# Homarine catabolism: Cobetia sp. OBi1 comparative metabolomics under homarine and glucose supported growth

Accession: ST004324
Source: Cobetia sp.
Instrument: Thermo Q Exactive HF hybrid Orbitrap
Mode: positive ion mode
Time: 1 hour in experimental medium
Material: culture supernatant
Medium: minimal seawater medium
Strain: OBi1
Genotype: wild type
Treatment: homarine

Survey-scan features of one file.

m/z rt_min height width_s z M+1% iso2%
336.327 21.36 1.0e5 5 - - -
279.160 21.36 9.1e4 4 - - -
228.233 21.36 6.4e4 18 - - -
121.029 21.36 6.2e4 6 - - -
95.086 21.36 4.9e4 87 - - -
416.374 21.36 3.7e4 6 - - -
492.324 21.36 3.1e4 18 - - -
77.039 21.36 3.1e4 21 - - -
239.150 21.36 2.7e4 9 - - -
260.151 21.36 2.1e4 79 - - -
360.181 21.36 2.1e4 8 - - -
111.081 21.36 2.0e4 14 - - -
128.954 21.40 1.6e5 72 - - -
120.973 21.40 1.5e5 51 - - -
240.999 21.40 3.4e4 17 - - -
201.031 21.40 3.3e4 181 - - -
183.079 21.40 3.2e4 14 - - -
257.987 21.40 2.7e4 41 - - -
247.961 21.40 1.9e4 18 - - -
297.961 21.41 2.6e4 90 - - -
197.972 21.41 2.0e4 43 - - -
64.017 21.43 2.0e5 17 - - -
236.954 21.43 5.3e4 167 - - -
98.995 21.44 2.2e4 143 - - -
238.988 21.46 6.0e4 206 - - -
161.050 21.46 5.6e4 191 - - -
317.079 21.46 3.1e4 25 - - -
102.067 21.46 2.8e4 56 - - -
169.123 21.46 1.9e4 25 - - -
346.951 21.47 2.8e4 55 - - -
135.077 21.47 2.0e4 25 - - -
341.104 21.49 2.8e4 39 - - -
329.006 21.49 1.9e4 7 - - -
95.050 21.51 2.0e5 18 - - -
118.087 21.51 1.6e5 18 - - -
436.343 21.51 1.3e5 7 - - -
433.332 21.51 1.3e5 6 - - -
492.405 21.51 1.0e5 6 - - -
350.327 21.51 1.0e5 6 - - -
438.380 21.51 7.7e4 6 - - -
299.259 21.51 6.3e4 7 - - -
462.367 21.51 5.2e4 6 - - -
432.239 21.51 3.3e4 39 - - -
182.024 21.51 3.0e4 81 - - -
241.155 21.51 2.6e4 49 - - -
141.984 21.51 2.3e4 8 - - -
227.342 21.52 2.1e4 29 - - -
317.954 21.52 2.0e4 14 - - -
240.143 21.52 1.9e4 10 - - -
100.088 21.54 2.0e5 75 - - -
166.047 21.55 1.2e5 207 - - -
116.002 21.55 7.4e4 140 - - -
203.994 21.55 4.5e4 126 - - -
247.984 21.55 4.2e4 154 - - -
138.092 21.58 4.2e4 265 - - -
126.078 21.58 2.2e4 29 - - -
325.961 21.58 2.1e4 25 - - -
213.160 21.58 1.9e4 56 - - -
102.092 21.60 1.9e5 74 - - -
96.045 21.60 1.7e5 38 - - -
112.062 21.60 1.6e5 11 - - -
259.148 21.60 1.4e5 50 - - -
219.048 21.60 4.4e4 32 - - -
85.052 21.60 3.3e4 6 - - -
97.052 21.60 2.7e4 20 - - -
324.077 21.60 2.3e4 23 - - -
260.998 21.60 2.1e4 14 - - -
246.099 21.60 1.9e4 55 - - -
178.123 21.61 2.0e4 29 - - -
143.031 21.61 2.0e4 5 - - -
155.982 21.63 1.3e5 198 - - -
226.181 21.63 3.9e4 111 - - -
222.953 21.63 3.5e4 110 - - -
60.067 21.63 2.3e4 9 - - -
259.964 21.63 2.2e4 34 - - -
119.069 21.64 1.8e5 36 - - -
210.059 21.64 1.1e5 140 - - -
188.128 21.64 2.1e4 21 - - -
71.050 21.64 2.1e4 25 - - -
194.085 21.66 7.0e4 59 - - -
179.997 21.66 4.3e4 192 - - -
172.153 21.66 3.9e4 34 - - -
195.066 21.66 2.3e4 56 - - -
124.044 21.67 1.8e5 27 - - -
101.026 21.67 4.6e4 27 - - -
77.039 21.67 4.0e4 24 - - -
213.099 21.67 3.5e4 32 - - -
284.928 21.67 2.8e4 160 - - -
155.107 21.67 2.3e4 48 - - -
449.338 21.69 7.4e4 9 1 24 -
229.200 21.69 4.5e4 46 - - -
282.280 21.69 3.6e4 12 - - -
164.971 21.69 2.0e4 39 - - -
157.076 21.69 1.9e4 21 - - -
533.327 21.71 1.5e5 7 1 33 -
461.363 21.71 1.3e5 6 - - -
505.401 21.71 8.0e4 5 - - -
449.354 21.71 4.4e4 6 - - -
98.985 21.71 4.0e4 21 - - -
377.269 21.71 3.9e4 11 - - -
94.547 21.71 3.1e4 18 - - -
271.227 21.71 2.8e4 17 - - -
294.124 21.71 2.8e4 8 - - -
437.346 21.71 2.8e4 12 - - -
130.061 21.71 2.4e4 49 - - -
129.103 21.71 2.3e4 31 - - -
339.265 21.72 3.8e4 32 - - -
135.102 21.72 2.2e4 23 - - -
96.053 21.72 2.0e4 26 - - -
111.081 21.72 1.9e4 16 - - -
148.112 21.74 2.3e4 22 - - -
238.951 21.75 2.3e4 23 - - -
168.044 21.75 1.9e4 40 - - -
220.920 21.77 6.0e4 107 - - -
98.061 21.77 2.7e4 72 - - -
175.054 21.77 2.5e4 53 - - -
415.212 21.77 2.0e4 23 - - -
144.928 21.78 3.8e4 73 - - -
171.092 21.78 3.5e4 30 - - -
217.108 21.78 3.4e4 92 - - -
109.102 21.78 3.1e4 48 - - -
130.933 21.78 2.8e4 36 - - -
157.980 21.78 2.3e4 32 - - -
107.086 21.78 2.2e4 25 - - -
536.166 21.78 2.1e4 6 - - -
186.944 21.80 1.2e5 295 - - -
119.040 21.80 1.2e5 188 - - -
196.108 21.80 5.8e4 23 - - -
118.035 21.80 4.8e4 35 - - -
158.015 21.80 4.5e4 28 - - -
102.014 21.80 3.6e4 30 - - -
115.095 21.80 2.9e4 32 - - -
144.102 21.80 1.9e4 68 - - -
74.061 21.81 2.0e5 32 - - -
159.031 21.81 4.9e4 29 - - -
198.963 21.81 3.3e4 83 - - -
70.041 21.81 2.2e4 21 - - -
100.113 21.83 1.4e5 75 - - -
259.021 21.83 2.8e4 13 - - -
319.115 21.83 2.7e4 15 - - -
227.345 21.83 2.6e4 11 - - -
144.043 21.83 2.4e4 17 - - -
234.186 21.83 2.4e4 13 - - -
101.080 21.83 2.2e4 12 - - -
359.923 21.83 2.2e4 22 - - -
247.961 21.83 2.1e4 8 - - -
118.087 21.87 1.6e5 24 - - -
178.963 21.87 3.6e4 33 - - -
394.353 21.87 3.5e4 7 - - -
449.338 21.87 3.3e4 6 - - -
92.071 21.87 3.0e4 73 - - -
202.918 21.87 1.9e4 13 - - -
113.060 21.87 1.9e4 30 - - -
120.024 21.89 7.2e4 30 - - -
96.958 21.89 6.4e4 181 - - -
84.012 21.89 5.1e4 32 - - -
102.023 21.89 4.5e4 30 - - -
91.042 21.89 4.5e4 39 - - -
107.071 21.89 3.2e4 34 - - -
212.939 21.89 3.1e4 36 - - -
284.164 21.89 2.8e4 107 - - -
101.985 21.89 2.6e4 76 - - -
190.957 21.89 2.4e4 26 - - -
85.052 21.89 2.0e4 6 - - -
83.015 21.91 4.2e4 58 - - -
353.937 21.91 2.1e4 32 - - -
236.074 21.94 4.6e4 42 - - -
111.040 21.94 4.0e4 20 - - -
61.049 21.95 9.4e4 153 - - -
142.004 21.95 2.3e4 30 - - -
227.342 21.97 4.8e4 8 - - -
